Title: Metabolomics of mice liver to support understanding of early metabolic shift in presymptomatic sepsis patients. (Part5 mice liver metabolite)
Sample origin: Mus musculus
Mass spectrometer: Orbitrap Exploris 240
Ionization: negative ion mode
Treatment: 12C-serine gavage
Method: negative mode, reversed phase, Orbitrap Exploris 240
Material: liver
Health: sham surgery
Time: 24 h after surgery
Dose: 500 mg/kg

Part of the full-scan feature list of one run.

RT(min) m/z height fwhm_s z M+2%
1.30 343.892 8.0e4 3 - -
1.30 357.104 7.0e4 3 - -
1.30 301.926 6.4e4 3 - -
1.30 315.947 6.2e4 5 - -
1.30 164.039 5.9e4 3 - -
1.30 341.109 5.8e4 3 - -
1.30 265.949 4.9e4 3 - -
1.30 326.927 4.4e4 3 - -
1.30 379.083 3.9e4 3 - -
1.30 275.002 3.8e4 2 - -
1.32 237.934 2.3e5 5 - -
1.32 244.142 1.6e5 3 - -
1.32 247.963 1.5e5 5 - -
1.32 197.808 1.3e5 5 - -
1.32 195.811 1.0e5 5 - -
1.32 277.905 6.7e4 2 - -
1.32 293.968 5.9e4 2 - -
1.32 265.015 5.4e4 3 - -
1.32 199.805 5.1e4 5 - -
1.32 219.009 4.0e4 3 - -
1.33 308.971 1.8e5 5 - -
1.33 170.833 1.1e5 14 - -
1.33 177.041 7.6e4 3 - -
1.33 172.830 7.4e4 11 - -
1.33 168.836 7.3e4 14 - -
1.33 271.915 6.0e4 4 - -
1.33 138.860 4.7e4 14 - -
1.33 259.816 4.1e4 5 - -
1.33 382.921 3.8e4 3 - -
1.34 345.864 2.4e5 3 1 94
1.34 233.078 2.2e5 3 - -
1.34 274.919 2.2e5 2 - -
1.34 175.072 2.2e5 3 - -
1.34 220.083 2.1e5 3 - -
1.34 216.099 2.0e5 3 - -
1.34 284.947 1.6e5 3 - -
1.34 283.939 1.5e5 5 - -
1.34 145.062 1.4e5 5 - -
1.34 423.963 1.2e5 3 - -
1.34 365.086 1.1e5 3 - -
1.34 313.881 1.1e5 3 - -
1.34 344.948 1.0e5 5 - -
1.34 310.895 9.6e4 2 - -
1.34 254.986 9.3e4 3 - -
1.34 266.088 8.2e4 3 - -
1.34 319.000 8.1e4 5 - -
1.34 312.892 7.8e4 3 - -
1.34 369.898 7.2e4 3 - -
1.34 453.974 6.8e4 3 - -
1.34 152.996 6.1e4 2 - -
1.34 307.892 6.0e4 3 - -
1.34 276.916 5.8e4 2 - -
1.34 417.997 5.4e4 3 - -
1.34 310.968 5.1e4 3 - -
1.35 110.976 2.4e5 2 - -
1.35 255.822 1.1e5 10 - -
1.35 152.002 1.0e5 3 - -
1.35 346.944 7.0e4 5 - -
1.35 380.924 4.4e4 3 - -
1.36 257.819 1.0e5 10 - -
1.36 97.004 6.4e4 3 - -
1.37 179.928 2.3e5 3 - -
1.37 217.902 2.2e5 3 - -
1.37 189.957 1.5e5 3 - -
1.37 170.941 1.4e5 50 - -
1.37 114.031 8.0e4 3 - -
1.37 181.925 6.7e4 3 - -
1.37 254.935 6.5e4 3 - -
1.37 274.152 5.3e4 3 - -
1.37 256.933 4.2e4 3 - -
1.38 152.120 2.0e5 3 - -
1.38 300.040 1.8e5 3 - -
1.38 183.848 1.1e5 14 - -
1.38 180.973 1.1e5 12 - -
1.38 166.029 8.1e4 3 - -
1.40 189.088 2.7e5 3 - -
1.40 206.103 2.0e5 3 - -
1.40 126.881 1.5e5 5 - -
1.40 146.082 1.3e5 3 - -
1.40 136.910 1.3e5 5 - -
1.40 170.871 1.3e5 5 - -
1.40 128.878 1.0e5 5 - -
1.40 172.868 9.2e4 5 - -
1.40 185.845 7.2e4 12 - -
1.40 273.121 6.4e4 3 - -
1.40 105.019 5.2e4 3 - -
1.40 138.907 3.9e4 5 - -
1.40 174.052 3.8e4 3 - -
1.40 158.847 3.7e4 12 - -
1.41 261.073 2.4e5 3 - -
1.41 558.065 2.2e5 3 1 -
1.41 187.861 9.8e4 13 - -
1.41 215.067 6.6e4 3 - -
1.41 189.858 6.5e4 10 - -
1.41 246.110 6.3e4 3 - -
1.41 238.858 5.2e4 9 - -
1.41 210.884 4.4e4 9 - -
1.41 213.017 3.7e4 3 - -
1.42 263.077 4.7e4 4 - -
1.43 233.078 1.4e5 3 - -
1.43 229.874 1.2e5 12 - -
1.43 343.995 1.0e5 27 - -
1.43 256.955 7.5e4 11 - -
1.43 175.072 6.5e4 3 - -
1.43 265.851 4.1e4 8 - -
1.44 302.147 1.2e5 3 1 -
1.45 476.003 2.0e5 6 - -
1.45 486.032 1.7e5 5 1 -
1.45 441.034 1.4e5 5 1 12
1.45 501.951 1.3e5 3 1 90
1.45 400.092 1.1e5 5 1 -
1.45 440.026 1.1e5 6 - -
1.45 478.000 7.5e4 5 - -
1.45 185.057 5.6e4 3 - -
1.45 683.226 5.3e4 2 - -
1.45 457.078 4.0e4 5 - -
1.45 505.945 3.9e4 5 - -
1.45 469.967 3.7e4 3 - -
1.46 159.077 2.4e5 3 - -
1.46 283.078 1.7e5 3 - -
1.46 116.929 1.5e5 5 - -
1.46 219.099 1.3e5 3 - -
1.46 203.067 8.9e4 3 - -
1.46 241.926 6.0e4 3 - -
1.46 160.061 5.8e4 2 - -
1.46 281.088 4.1e4 4 - -
1.46 431.005 3.8e4 5 - -
1.48 259.986 1.7e5 3 - -
1.48 417.917 1.2e5 3 1 -
1.48 239.930 1.0e5 5 - -
1.48 134.988 9.4e4 12 - -
1.48 249.957 9.2e4 3 - -
1.48 220.083 8.7e4 6 - -
1.48 266.088 4.7e4 4 - -
1.50 237.934 2.8e5 3 - -
1.50 275.907 2.2e5 4 - -
1.50 247.962 1.5e5 3 - -
1.50 119.035 8.0e4 6 - -
1.50 429.997 7.8e4 7 - -
1.50 277.905 4.5e4 3 - -
1.51 354.976 2.0e5 3 1 34
1.51 319.000 1.0e5 5 - -
1.51 365.005 9.7e4 4 - -
1.51 308.971 9.7e4 5 - -
1.51 380.924 8.1e4 2 - -
1.51 382.921 7.6e4 3 - -
1.51 367.954 4.0e4 3 - -
1.51 348.941 3.9e4 3 - -
1.52 197.902 2.6e5 4 - -
1.52 137.899 2.5e5 5 - -
1.52 219.845 1.5e5 5 - -
1.52 163.847 1.4e5 6 - -
1.52 161.850 1.3e5 4 - -
1.52 238.875 1.3e5 3 - -
1.52 209.834 1.2e5 4 - -
1.52 123.902 1.0e5 6 - -
1.52 148.879 9.9e4 4 - -
1.52 199.899 9.6e4 4 - -
1.52 219.863 9.3e4 5 - -
1.52 271.895 9.2e4 5 - -
1.52 248.904 8.3e4 3 - -
1.52 153.913 7.5e4 5 - -
1.52 129.867 7.5e4 4 - -
1.52 189.870 6.8e4 5 - -
1.52 228.846 6.6e4 5 - -
1.52 223.902 6.4e4 4 - -
1.52 281.924 6.2e4 3 - -
1.52 230.843 5.7e4 5 - -
1.52 133.907 5.4e4 4 - -
1.52 213.873 5.1e4 6 - -
1.52 123.878 4.9e4 6 - -
1.52 291.952 4.7e4 6 - -
1.52 240.872 4.7e4 4 - -
1.52 220.909 4.6e4 4 - -
1.52 119.907 4.1e4 4 - -
1.52 265.890 4.0e4 4 - -
1.52 165.844 4.0e4 6 - -
1.52 91.912 4.0e4 7 - -
1.52 143.884 3.9e4 7 - -
1.52 169.907 3.8e4 5 - -
1.52 293.885 3.8e4 5 - -
1.53 100.934 1.5e5 4 - -
1.53 173.926 6.2e4 4 - -
1.53 85.947 4.9e4 4 - -
1.53 315.864 3.8e4 4 - -
1.55 99.009 2.5e5 3 - -
1.55 88.040 2.5e5 2 - -
1.55 232.931 2.4e5 3 - -
1.55 188.941 1.7e5 3 - -
1.55 203.067 1.4e5 4 - -
1.55 216.099 1.2e5 3 - -
1.55 229.937 1.1e5 3 - -
1.55 157.931 9.7e4 3 - -
1.55 185.947 8.5e4 3 - -
1.55 154.947 8.4e4 25 - -
1.55 143.952 7.5e4 7 - -
1.55 130.062 6.4e4 3 - -
1.55 558.064 5.1e4 3 - -
1.55 141.936 5.1e4 3 - -
1.55 352.853 4.9e4 3 - -
1.55 186.934 4.9e4 3 - -
1.55 347.075 4.5e4 2 - -
1.56 254.015 2.7e5 3 1 -
1.56 191.020 2.6e5 3 - -
1.56 287.002 2.5e5 3 - -
1.56 129.019 2.0e5 3 - -
1.56 208.986 1.7e5 2 - -
1.56 479.000 1.7e5 3 - -
1.56 111.009 1.6e5 3 - -
1.56 142.999 1.5e5 2 - -
1.56 289.937 1.2e5 3 - -
1.56 299.098 1.1e5 3 - -
1.56 355.009 9.6e4 3 - -
1.56 71.014 9.4e4 5 - -
1.56 304.115 8.6e4 2 - -
1.56 85.030 6.6e4 3 - -
1.56 236.005 6.3e4 3 - -
1.56 196.941 4.9e4 47 - -
1.56 189.940 4.3e4 7 - -
1.56 219.015 4.3e4 2 - -
1.56 229.048 4.0e4 2 - -
1.56 191.050 3.8e4 4 - -
1.57 315.885 2.9e5 3 - -
1.57 317.881 1.7e5 3 - -
1.57 279.908 1.2e5 3 - -
1.57 325.914 1.1e5 3 - -
1.57 335.942 6.9e4 3 - -
1.57 281.905 4.5e4 2 - -
1.58 253.131 5.0e4 3 - -
1.59 232.939 7.0e4 3 - -
1.59 390.870 3.7e4 3 - -
1.60 221.902 1.9e5 3 - -
1.60 549.168 1.1e5 3 1 -
1.60 339.838 1.0e5 6 1 32
1.60 257.879 8.7e4 3 - -
1.60 222.910 7.4e4 3 - -
1.60 177.913 6.5e4 5 - -
1.60 259.876 5.7e4 3 - -
1.60 159.011 5.3e4 3 - -
1.60 332.864 3.7e4 4 - -
1.61 125.018 2.1e5 3 - -
1.61 207.051 1.2e5 4 - -
1.61 228.081 1.1e5 3 - -
1.61 169.008 4.2e4 3 - -
1.63 164.836 1.1e5 6 - -
1.63 183.848 9.8e4 6 - -
1.63 256.955 9.5e4 9 - -
1.63 187.861 7.5e4 5 - -
1.63 238.858 6.2e4 4 - -
1.63 189.858 5.2e4 5 - -
1.64 257.819 9.7e4 13 - -
1.65 219.845 2.0e5 13 - -
1.65 221.842 1.3e5 13 - -
1.65 195.811 8.3e4 12 - -
1.66 163.847 1.7e5 12 - -
1.66 283.856 5.6e4 12 - -
1.68 116.929 2.3e5 13 - -
1.68 100.934 1.9e5 6 - -
1.68 129.936 1.7e5 11 1 -
1.68 161.850 1.7e5 12 - -
1.68 249.055 8.6e4 5 - -
1.68 173.926 8.6e4 7 - -
1.68 144.923 7.7e4 11 - -
1.68 143.884 7.1e4 11 - -
1.68 265.890 6.8e4 11 - -
1.68 228.846 6.7e4 12 - -
1.68 275.919 6.7e4 11 - -
1.68 141.913 5.5e4 14 - -
1.68 230.843 4.7e4 12 - -
1.68 119.908 4.4e4 4 - -
1.68 136.902 3.9e4 19 - -
1.68 203.844 3.7e4 10 - -
1.69 219.863 1.5e5 12 - -
1.69 209.834 1.5e5 12 - -
1.69 187.874 1.4e5 12 - -
1.69 123.878 7.3e4 12 - -
1.69 145.881 4.6e4 12 - -
1.69 155.910 4.2e4 11 - -
1.70 153.913 1.2e5 11 - -
1.70 189.871 1.0e5 11 - -
1.70 242.888 5.6e4 11 - -
1.72 496.790 4.7e4 12 - -
1.74 199.899 1.4e5 12 - -
1.74 169.907 5.6e4 11 - -
1.74 157.863 3.7e4 11 - -
1.75 453.786 5.1e4 12 1 55
1.75 205.936 3.8e4 19 - -
1.76 336.859 1.5e5 27 - -
1.76 307.856 1.2e5 20 - -
1.76 511.793 1.1e5 20 - -
1.76 344.866 6.0e4 29 - -
1.76 201.136 5.2e4 3 - -
1.77 163.941 1.7e5 19 - -
1.77 123.902 1.6e5 19 - -
1.77 238.875 1.1e5 12 - -
1.77 179.936 1.1e5 20 - -
1.77 223.902 1.0e5 12 - -
1.77 293.885 9.7e4 11 - -
1.77 133.907 9.3e4 18 - -
1.77 465.787 8.8e4 20 - -
1.77 148.879 8.8e4 19 - -
1.77 248.904 8.6e4 11 - -
1.77 213.873 8.5e4 12 - -
1.77 656.715 7.2e4 9 1 18
1.77 303.912 6.8e4 11 - -
1.77 91.912 6.3e4 19 - -
1.77 352.853 6.3e4 10 - -
1.77 252.916 6.2e4 11 - -
1.77 220.909 6.1e4 12 - -
1.77 210.879 5.0e4 10 - -
1.77 160.893 4.8e4 21 - -
1.77 498.784 4.7e4 10 - -
1.77 237.930 4.2e4 18 - -
1.77 240.872 4.2e4 12 - -
1.77 315.864 4.1e4 12 - -
1.77 309.856 4.1e4 11 - -
1.77 461.795 4.0e4 12 1 -
1.79 230.115 1.5e5 3 1 -
1.79 129.867 1.2e5 12 - -
1.79 165.844 5.3e4 12 - -
1.79 265.851 4.8e4 13 - -
1.79 463.794 4.7e4 11 - -
1.80 494.790 5.7e4 27 - -
1.81 254.982 1.2e5 3 - -
1.81 322.045 8.9e4 3 - -
1.81 162.893 6.8e4 21 - -
1.81 207.976 4.7e4 28 - -
1.81 122.894 3.7e4 18 - -
1.81 351.057 3.7e4 3 - -
1.82 304.869 1.8e5 46 1 -
1.82 348.859 1.8e5 37 - -
1.82 349.868 8.1e4 14 - -
1.83 288.078 2.9e5 3 - -
1.83 262.003 2.8e5 3 - -
1.83 270.010 2.5e5 3 - -
1.83 419.933 2.4e5 3 1 -
1.83 250.965 2.4e5 3 - -
1.83 400.055 2.4e5 3 - -
1.83 328.982 2.3e5 3 - -
1.83 361.136 2.0e5 3 - -
1.83 446.061 2.0e5 3 - -
1.83 251.973 1.8e5 3 - -
1.83 582.866 1.2e5 3 1 -
1.83 143.935 1.2e5 18 - -
1.83 101.941 1.1e5 19 - -
1.83 240.937 1.1e5 3 - -
1.83 374.987 9.0e4 3 - -
1.83 242.934 8.1e4 3 - -
1.83 258.999 8.1e4 3 - -
1.83 318.953 8.0e4 3 - -
1.83 307.000 7.9e4 3 - -
1.83 252.962 7.3e4 3 - -
1.83 373.927 7.0e4 3 - -
1.83 103.920 6.9e4 8 - -
1.83 273.972 6.9e4 3 - -
1.83 241.945 6.8e4 3 - -
1.83 242.015 6.2e4 3 - -
1.83 158.908 6.0e4 7 - -
1.83 213.918 5.6e4 4 - -
1.83 407.932 5.3e4 3 - -
1.83 319.961 5.1e4 3 - -
1.83 378.930 5.1e4 3 - -
1.83 232.041 4.7e4 3 - -
1.83 276.913 4.4e4 3 - -
1.83 278.910 4.2e4 3 - -
1.83 243.942 4.2e4 3 - -
1.83 277.984 3.9e4 3 - -
1.83 87.925 3.8e4 18 - -
1.83 203.889 3.7e4 5 - -
1.84 126.881 1.7e5 10 - -
1.84 170.871 1.4e5 15 - -
1.84 136.910 1.3e5 15 - -
1.84 128.878 1.2e5 10 - -
1.84 172.868 8.8e4 15 - -
1.84 189.858 6.4e4 15 - -
1.84 238.858 5.5e4 10 - -
1.84 416.142 5.3e4 5 - -
1.84 248.887 5.0e4 10 - -
1.84 153.900 4.9e4 9 - -
1.84 159.894 4.8e4 19 - -
1.84 149.887 4.2e4 10 - -
1.84 193.877 4.2e4 10 - -
1.84 299.919 4.2e4 6 - -
1.84 146.931 4.1e4 19 - -
1.84 156.895 4.1e4 21 - -
1.85 276.139 2.4e5 3 - -
1.85 164.836 1.1e5 16 - -
1.85 138.907 5.2e4 11 - -
1.85 197.890 4.6e4 14 - -
1.87 665.215 1.4e5 3 1 -
1.87 711.220 1.3e5 3 - -
1.87 334.838 4.5e4 16 - -
1.87 98.907 4.0e4 20 - -
1.87 212.882 3.8e4 15 - -
1.89 219.863 1.2e5 6 - -
1.89 236.930 9.0e4 19 - -
1.89 293.885 9.0e4 6 - -
1.89 265.890 5.9e4 6 - -
1.89 275.919 5.3e4 6 - -
1.89 240.872 4.4e4 6 - -
